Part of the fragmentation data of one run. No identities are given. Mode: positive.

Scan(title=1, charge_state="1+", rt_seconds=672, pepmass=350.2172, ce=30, Mz=np.array([64.1884, 91.1717, 147.5773, 250.6562]), intensity=np.array([100, 91, 95, 94]))

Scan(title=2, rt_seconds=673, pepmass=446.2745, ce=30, Mz=np.array([88.1116, 102.1276, 221.2328, 317.2841, 357.8538, 403.0359]), intensity=np.array([80, 72, 75, 89, 83, 100]))

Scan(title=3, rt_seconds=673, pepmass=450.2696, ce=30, Mz=np.array([139.8201, 151.8725, 152.1532, 196.1618, 269.1680]), intensity=np.array([100, 83, 85, 81, 85]))

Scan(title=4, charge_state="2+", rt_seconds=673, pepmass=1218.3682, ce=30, Mz=np.array([184.0738, 203.3589, 665.3563, 923.3145, 1432.5270]), intensity=np.array([100, 36, 38, 40, 40]))

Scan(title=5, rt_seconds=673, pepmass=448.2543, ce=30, Mz=np.array([65.8819, 76.0265, 88.1119, 109.9699, 130.0413, 191.7865, 219.9306]), intensity=np.array([44, 38, 100, 49, 51, 43, 41]))

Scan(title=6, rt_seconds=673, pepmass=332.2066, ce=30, Mz=np.array([65.1405, 75.2620, 99.0459, 104.4432, 144.9492]), intensity=np.array([100, 85, 89, 86, 84]))

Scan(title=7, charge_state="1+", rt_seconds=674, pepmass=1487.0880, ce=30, Mz=np.array([184.0732, 185.0771, 797.5883]), intensity=np.array([100, 5, 4]))

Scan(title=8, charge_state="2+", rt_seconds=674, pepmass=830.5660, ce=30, Mz=np.array([184.0733, 471.2641, 562.7651, 647.4985, 771.4916, 830.5638]), intensity=np.array([100, 23, 22, 81, 42, 32]))

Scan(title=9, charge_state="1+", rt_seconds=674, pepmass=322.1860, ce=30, Mz=np.array([55.0737, 58.6356, 101.8940, 116.3409, 142.3762, 191.1599]), intensity=np.array([88, 86, 92, 100, 83, 87]))

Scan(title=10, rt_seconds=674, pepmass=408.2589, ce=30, Mz=np.array([50.8988, 53.9709, 56.0378, 57.0822, 62.0594, 64.9947, 90.9587, 95.1006, 100.9700, 104.0381, 108.9186, 113.0594, 133.1751, 142.0622, 147.0794, 168.0231, 189.8241, 213.1179, 226.8728, 227.8537, 231.9084, 233.0184, 241.8929, 280.6992, 311.2484, 315.2386, 365.0539, 392.8281]), intensity=np.array([77, 63, 81, 83, 66, 67, 75, 73, 81, 87, 85, 64, 72, 63, 64, 70, 82, 75, 85, 81, 74, 75, 100, 81, 74, 81, 76, 93]))

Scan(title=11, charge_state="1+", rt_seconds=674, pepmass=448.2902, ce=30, Mz=np.array([66.6145, 75.7906, 80.0278, 97.2237, 124.1322, 309.2914]), intensity=np.array([75, 78, 77, 73, 100, 89]))

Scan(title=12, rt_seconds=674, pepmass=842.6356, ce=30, Mz=np.array([146.9816, 184.0730, 353.3050, 637.5209, 659.4998, 660.5083, 717.2960, 783.4901, 784.5948]), intensity=np.array([40, 100, 5, 6, 63, 8, 3, 18, 6]))

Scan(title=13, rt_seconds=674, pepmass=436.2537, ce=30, Mz=np.array([57.0331, 149.0234, 324.1037, 381.8904]), intensity=np.array([70, 100, 65, 64]))

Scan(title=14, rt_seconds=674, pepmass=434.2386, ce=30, Mz=np.array([62.1228, 76.6783, 103.2923, 105.4133, 111.3879, 144.2733, 152.4628, 190.8345, 310.1438, 388.7114]), intensity=np.array([96, 86, 87, 92, 93, 92, 87, 91, 97, 100]))

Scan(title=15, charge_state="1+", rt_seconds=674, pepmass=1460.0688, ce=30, Mz=np.array([184.0730, 286.7506, 345.9235, 426.5418]), intensity=np.array([100, 12, 11, 14]))

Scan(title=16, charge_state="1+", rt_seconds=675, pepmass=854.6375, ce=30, Mz=np.array([184.0732, 796.5872]), intensity=np.array([100, 7]))

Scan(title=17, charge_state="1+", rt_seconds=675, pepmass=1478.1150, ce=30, Mz=np.array([184.0732, 720.5565, 758.5690]), intensity=np.array([100, 6, 8]))

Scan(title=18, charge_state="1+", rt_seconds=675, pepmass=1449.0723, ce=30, Mz=np.array([157.1857, 158.8599, 184.0730, 185.0776, 360.8763, 425.2346, 501.9872, 759.5651, 866.0114]), intensity=np.array([4, 4, 100, 7, 4, 4, 4, 6, 4]))

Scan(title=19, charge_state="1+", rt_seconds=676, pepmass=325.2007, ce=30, Mz=np.array([62.2937, 207.2785, 231.1000, 241.1955]), intensity=np.array([90, 100, 98, 92]))

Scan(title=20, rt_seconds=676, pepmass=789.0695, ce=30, Mz=np.array([86.0963, 146.9836, 184.0730, 185.0760, 186.0773, 187.0817, 296.1818, 390.1956]), intensity=np.array([7, 3, 100, 35, 34, 9, 3, 4]))

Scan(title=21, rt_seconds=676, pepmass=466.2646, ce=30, Mz=np.array([60.3962, 67.3105, 113.8559, 123.6400]), intensity=np.array([94, 85, 85, 100]))

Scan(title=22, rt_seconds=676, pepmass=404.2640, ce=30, Mz=np.array([52.9715, 58.0706, 62.0243, 69.8628, 89.4105, 94.4820, 138.1881, 147.5875, 154.5864]), intensity=np.array([89, 78, 89, 96, 89, 90, 81, 100, 78]))

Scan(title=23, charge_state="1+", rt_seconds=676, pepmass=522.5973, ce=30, Mz=np.array([79.6110, 274.6512, 383.1125, 522.5963]), intensity=np.array([12, 11, 11, 100]))

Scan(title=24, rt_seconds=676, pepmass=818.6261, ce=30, Mz=np.array([86.0964, 146.9817, 184.0732, 185.0760, 491.2513, 603.5322, 613.5198, 635.5009, 636.5070, 759.4931, 760.4999]), intensity=np.array([28, 99, 33, 3, 5, 6, 23, 100, 15, 40, 7]))

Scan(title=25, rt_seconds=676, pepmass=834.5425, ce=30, Mz=np.array([184.0731]), intensity=np.array([100]))

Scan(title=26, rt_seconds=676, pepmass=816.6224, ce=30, Mz=np.array([117.4799, 119.3043, 126.8648, 184.0731, 271.6390, 758.5775]), intensity=np.array([4, 4, 4, 100, 4, 5]))

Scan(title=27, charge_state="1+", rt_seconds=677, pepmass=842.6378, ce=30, Mz=np.array([146.9823, 168.0932, 184.0731, 185.0761, 660.5074, 785.5864]), intensity=np.array([7, 3, 100, 10, 15, 4]))

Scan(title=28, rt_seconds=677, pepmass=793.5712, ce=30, Mz=np.array([87.0167, 146.9821, 184.0731, 266.3326, 577.5170, 590.0635]), intensity=np.array([13, 27, 100, 13, 63, 15]))

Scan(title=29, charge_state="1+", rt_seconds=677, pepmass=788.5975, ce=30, Mz=np.array([86.0966, 184.0731, 185.0765, 186.0777, 187.0815]), intensity=np.array([6, 100, 45, 40, 9]))

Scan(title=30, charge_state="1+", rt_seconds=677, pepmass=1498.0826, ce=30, Mz=np.array([184.0732, 746.5720]), intensity=np.array([100, 7]))

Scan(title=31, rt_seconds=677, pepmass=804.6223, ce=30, Mz=np.array([89.8887, 100.9342, 184.0735, 185.0746, 254.9990, 611.1836]), intensity=np.array([11, 11, 100, 12, 10, 12]))

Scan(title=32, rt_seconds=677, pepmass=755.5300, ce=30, Mz=np.array([81.0703, 184.0745, 327.2882, 328.2945, 329.2987, 602.4726, 612.5154, 613.5104, 614.5132]), intensity=np.array([18, 24, 21, 35, 17, 17, 22, 49, 100]))

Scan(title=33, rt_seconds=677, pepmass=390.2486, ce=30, Mz=np.array([62.2719, 96.6173, 106.0873, 149.0229, 185.5322]), intensity=np.array([19, 20, 21, 100, 18]))

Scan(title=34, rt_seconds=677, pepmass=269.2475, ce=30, Mz=np.array([54.1924, 55.4936, 69.0700, 70.4720, 196.8212, 215.4201]), intensity=np.array([79, 86, 90, 100, 96, 92]))

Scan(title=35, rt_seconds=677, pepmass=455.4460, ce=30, Mz=np.array([57.6830, 97.1008, 411.1558]), intensity=np.array([68, 100, 69]))

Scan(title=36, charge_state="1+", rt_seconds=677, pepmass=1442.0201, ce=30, Mz=np.array([167.1174, 184.0727, 284.8503, 327.2899, 353.0081, 549.4881, 611.5036, 887.6047]), intensity=np.array([8, 21, 8, 46, 8, 94, 100, 13]))

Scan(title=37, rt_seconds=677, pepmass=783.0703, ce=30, Mz=np.array([86.0964, 184.0731]), intensity=np.array([4, 100]))

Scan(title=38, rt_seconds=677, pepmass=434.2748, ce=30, Mz=np.array([72.0743, 118.9307, 241.0113, 384.0323]), intensity=np.array([100, 91, 91, 87]))

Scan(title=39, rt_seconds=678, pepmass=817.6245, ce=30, Mz=np.array([146.9820, 176.1146, 184.0730, 246.8122, 354.2212, 609.5029, 613.5209, 635.4969, 759.4855]), intensity=np.array([38, 10, 100, 12, 12, 12, 20, 51, 22]))

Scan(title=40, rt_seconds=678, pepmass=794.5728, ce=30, Mz=np.array([86.0963, 91.9913, 146.9817, 184.0734, 204.8777, 268.2803, 332.3029, 339.2891, 521.9729, 553.6353, 558.3856, 625.5191]), intensity=np.array([6, 6, 7, 100, 6, 6, 6, 9, 6, 6, 6, 20]))

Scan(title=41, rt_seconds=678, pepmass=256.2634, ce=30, Mz=np.array([59.9919, 76.9211, 129.0728, 160.8697, 174.8224, 224.2755, 256.2634]), intensity=np.array([26, 27, 23, 22, 22, 23, 100]))

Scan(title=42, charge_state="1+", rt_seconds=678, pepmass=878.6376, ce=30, Mz=np.array([101.6386, 136.2637, 154.3786, 172.9449, 184.0732, 271.6931]), intensity=np.array([34, 36, 32, 32, 100, 35]))

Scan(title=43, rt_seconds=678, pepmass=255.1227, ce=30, Mz=np.array([53.9890, 54.9243, 77.0480, 103.9993, 157.9771, 160.9526, 239.9374]), intensity=np.array([80, 76, 95, 95, 84, 83, 100]))

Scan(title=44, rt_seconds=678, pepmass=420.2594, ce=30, Mz=np.array([73.6214, 103.8238, 137.8560, 152.7974, 183.6711, 264.3679]), intensity=np.array([77, 83, 100, 80, 93, 93]))

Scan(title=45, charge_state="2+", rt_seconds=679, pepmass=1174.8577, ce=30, Mz=np.array([184.0729, 297.2198, 519.0054, 623.4985, 624.4508, 844.8013, 1338.3015]), intensity=np.array([100, 16, 19, 22, 18, 18, 20]))

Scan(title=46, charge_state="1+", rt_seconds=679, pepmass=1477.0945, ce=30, Mz=np.array([184.0732, 185.0773, 186.0774, 786.6007, 872.1673]), intensity=np.array([100, 13, 4, 5, 4]))

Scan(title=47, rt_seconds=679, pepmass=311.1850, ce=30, Mz=np.array([54.2275, 72.5958]), intensity=np.array([88, 100]))

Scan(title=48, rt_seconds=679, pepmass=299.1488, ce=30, Mz=np.array([209.6336, 216.7387, 229.5019]), intensity=np.array([100, 96, 99]))

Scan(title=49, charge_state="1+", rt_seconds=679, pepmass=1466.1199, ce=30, Mz=np.array([151.8681, 184.0730, 185.0770, 283.7433, 340.1833, 764.6676, 801.2423, 871.4238, 979.5364, 1283.2860]), intensity=np.array([4, 100, 10, 5, 4, 4, 5, 4, 4, 4]))

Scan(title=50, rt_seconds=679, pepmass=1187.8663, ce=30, Mz=np.array([146.9817, 184.0730, 198.0885, 436.2651, 490.7619, 502.3286, 504.3461, 601.5258, 602.5346, 623.4944, 766.0607, 806.5725, 807.5663, 880.0569]), intensity=np.array([18, 100, 8, 9, 7, 14, 9, 10, 10, 11, 8, 16, 8, 9]))

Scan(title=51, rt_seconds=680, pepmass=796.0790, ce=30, Mz=np.array([184.0733]), intensity=np.array([100]))

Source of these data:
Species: Caenorhabditis elegans
Instrument: Thermo Orbitrap ID-X Tribrid
Method: positive mode lipidomics, C18
Time: day 1 adult
Material: whole worms (day 1 adults)
Medium: NGM plates with OP50, 51 mM NaCl
Genotype: wild type
This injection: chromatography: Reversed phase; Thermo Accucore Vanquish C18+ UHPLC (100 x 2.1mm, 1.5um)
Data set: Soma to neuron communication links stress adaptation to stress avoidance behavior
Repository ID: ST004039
